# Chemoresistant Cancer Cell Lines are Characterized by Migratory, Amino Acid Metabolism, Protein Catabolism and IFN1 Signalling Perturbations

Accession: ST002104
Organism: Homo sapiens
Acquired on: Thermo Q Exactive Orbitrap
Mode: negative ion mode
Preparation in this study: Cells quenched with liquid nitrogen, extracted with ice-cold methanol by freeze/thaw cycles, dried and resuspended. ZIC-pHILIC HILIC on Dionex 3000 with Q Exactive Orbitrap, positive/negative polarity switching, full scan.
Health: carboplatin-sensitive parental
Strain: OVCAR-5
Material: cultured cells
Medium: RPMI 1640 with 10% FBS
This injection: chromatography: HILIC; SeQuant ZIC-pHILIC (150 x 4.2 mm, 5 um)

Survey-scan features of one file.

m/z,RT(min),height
283.2311,3.21,3.1e6
283.2379,3.21,2.9e6
311.2953,3.23,4.7e6
265.1476,3.23,4.2e6
357.3005,3.24,2.2e7
297.1524,3.24,7.0e6
818.5539,3.24,5.3e6
283.2637,3.26,4.7e8
401.2902,3.26,7.2e6
846.5849,3.26,7.1e6
269.2482,3.26,5.5e6
792.5376,3.26,4.0e6
279.2326,3.26,3.1e6
641.5719,3.26,3.0e6
281.2483,3.27,2.4e7
820.5690,3.27,5.7e6
341.3051,3.27,3.4e6
613.5401,3.30,5.7e6
255.2606,3.30,3.5e6
297.2436,3.30,3.0e6
255.2043,3.32,3.4e6
347.2794,3.32,3.0e6
585.5096,3.33,3.4e6
253.2174,3.33,3.4e6
255.2324,3.35,5.6e8
241.2171,3.36,5.6e6
436.2444,3.36,4.5e6
248.0796,3.36,4.3e6
847.5889,3.36,3.8e6
227.2013,3.38,3.1e7
374.2438,3.38,1.7e7
219.1751,3.41,3.5e7
373.2588,3.41,6.4e6
277.1440,3.41,5.4e6
329.2692,3.42,1.9e7
375.2472,3.42,4.7e6
199.1701,3.45,1.4e7
192.1441,3.47,1.5e8
315.2899,3.47,7.4e6
220.1785,3.47,5.8e6
385.2951,3.48,1.3e8
293.1755,3.48,1.8e7
185.1543,3.51,2.9e6
597.3035,3.54,5.9e6
183.1387,3.56,2.3e8
171.1388,3.59,7.7e6
365.1168,3.66,3.1e6
157.1231,3.71,2.4e7
289.1012,3.87,3.3e6
333.0909,3.89,5.7e7
192.0485,3.89,1.5e7
430.9890,3.90,3.2e6
143.1075,3.92,4.8e6
123.9017,3.93,1.4e7
125.8995,3.93,8.4e6
474.6275,3.93,3.1e6
539.4118,4.09,3.1e6
201.1905,4.10,5.0e6
201.0751,4.12,4.7e6
292.0803,4.12,4.7e6
399.6650,4.12,4.2e6
263.0708,4.12,4.0e6
411.2926,4.12,3.7e6
307.1116,4.13,2.2e7
389.9780,4.13,1.7e7
290.0820,4.13,1.2e7
567.8428,4.13,4.1e6
403.3057,4.15,8.3e7
476.9123,4.15,6.1e6
559.4573,4.15,4.6e6
569.8416,4.15,4.5e6
201.1492,4.16,5.7e9
387.9802,4.16,1.4e7
478.9099,4.18,1.0e7
480.9081,4.18,5.9e6
531.4259,4.18,5.3e6
201.1804,4.19,3.2e7
201.1236,4.19,2.6e7
201.1129,4.19,1.7e7
201.1905,4.19,5.2e6
379.0138,4.19,3.6e6
201.1849,4.21,1.2e7
613.4483,4.21,6.4e6
201.0479,4.21,4.0e6
237.1261,4.21,3.3e6
818.5537,4.21,3.0e6
314.7284,4.22,2.6e7
405.6587,4.22,6.1e6
199.1342,4.22,3.1e6
567.4441,4.24,3.3e6
403.6609,4.25,9.8e6
514.3241,4.36,6.0e6
451.3279,4.36,3.4e6
115.0762,4.61,3.3e6
242.1867,4.61,2.9e6
129.0555,4.63,5.1e7
350.1174,4.63,3.3e6
283.8484,4.63,3.0e6
202.1082,4.64,1.7e7
217.1441,4.64,1.2e7
159.0660,4.64,7.0e6
216.8298,4.64,3.8e6
597.3858,4.64,3.7e6
298.1896,4.64,3.5e6
225.1605,4.66,1.9e7
192.0664,4.66,3.6e6
226.5516,4.66,3.4e6
212.8342,4.76,7.7e6
371.2180,4.93,8.6e6
205.8319,5.10,6.0e7
203.8341,5.10,4.9e7
209.8274,5.10,3.3e6
187.8662,5.11,5.2e6
96.9354,5.11,3.5e6
118.9039,5.25,1.9e7
294.7645,5.26,4.7e7
292.7667,5.26,2.8e7
116.9068,5.26,1.9e7
120.9010,5.26,6.6e6
185.8680,5.29,5.7e6
296.7624,5.32,2.9e7
298.7604,5.32,8.1e6
118.8971,5.32,2.9e6
212.7999,5.42,5.2e6
383.6971,5.43,1.8e7
114.9015,5.43,1.6e7
116.8994,5.43,1.2e7
381.6991,5.43,8.4e6
214.7976,5.43,6.8e6
387.6931,5.43,6.1e6
216.7952,5.43,4.4e6
96.9354,5.51,4.2e6
129.0555,5.54,3.3e7
281.8502,5.54,3.1e6
283.8484,5.55,3.0e6
112.9854,5.57,5.1e7
192.0663,5.58,5.8e6
96.9354,5.83,4.1e6
472.6296,6.19,6.3e6
474.6276,6.19,6.3e6
476.6257,6.19,3.7e6
201.1493,6.55,1.1e8
232.7635,6.57,2.9e7
234.7611,6.57,2.1e7
230.7659,6.57,1.6e7
217.8497,6.57,8.5e6
308.7803,6.57,7.9e6
236.7586,6.57,7.3e6
330.6619,6.57,3.1e6
219.8476,6.58,1.0e7
96.9354,6.68,3.0e6
129.0555,6.71,9.9e6
105.9357,6.75,3.6e6
306.7823,6.77,5.0e6
310.7782,6.77,4.8e6
397.7125,6.83,3.6e6
597.3037,6.86,3.1e6
105.9356,6.89,3.9e6
451.3280,6.90,1.8e7
513.3284,6.92,1.9e7
677.4950,6.92,7.9e6
739.4963,6.95,1.3e7
225.1605,6.96,5.1e7
401.6630,6.96,8.4e6
405.6587,6.96,5.2e6
399.6656,6.96,3.9e6
492.5937,6.96,3.8e6
490.5957,6.96,3.4e6
159.0660,6.98,4.8e6
202.1082,6.99,6.4e6
353.0483,7.01,1.7e8
192.0664,7.01,6.2e7
115.0398,7.01,2.1e7
371.0589,7.01,1.2e7
217.1442,7.01,9.4e6
101.0606,7.01,6.4e6
150.9891,7.01,5.4e6
805.3840,7.01,5.1e6
131.0711,7.01,4.1e6
350.1175,7.01,3.9e6
128.0174,7.01,3.7e6
160.0436,7.01,3.4e6
176.0208,7.01,3.2e6
178.0507,7.02,5.9e7
190.0541,7.02,4.1e7
134.0470,7.02,3.8e7
121.0293,7.02,3.8e7
172.0613,7.02,2.4e7
296.0819,7.02,1.7e7
182.0126,7.02,1.1e7
176.0384,7.02,9.6e6
117.0555,7.02,7.3e6
146.0279,7.02,6.1e6
121.0405,7.02,4.9e6
303.7647,7.02,4.6e6
133.0868,7.02,4.2e6
158.0819,7.02,3.8e6
188.0925,7.02,3.0e6
204.9809,7.17,3.9e6
96.9354,7.42,3.0e6
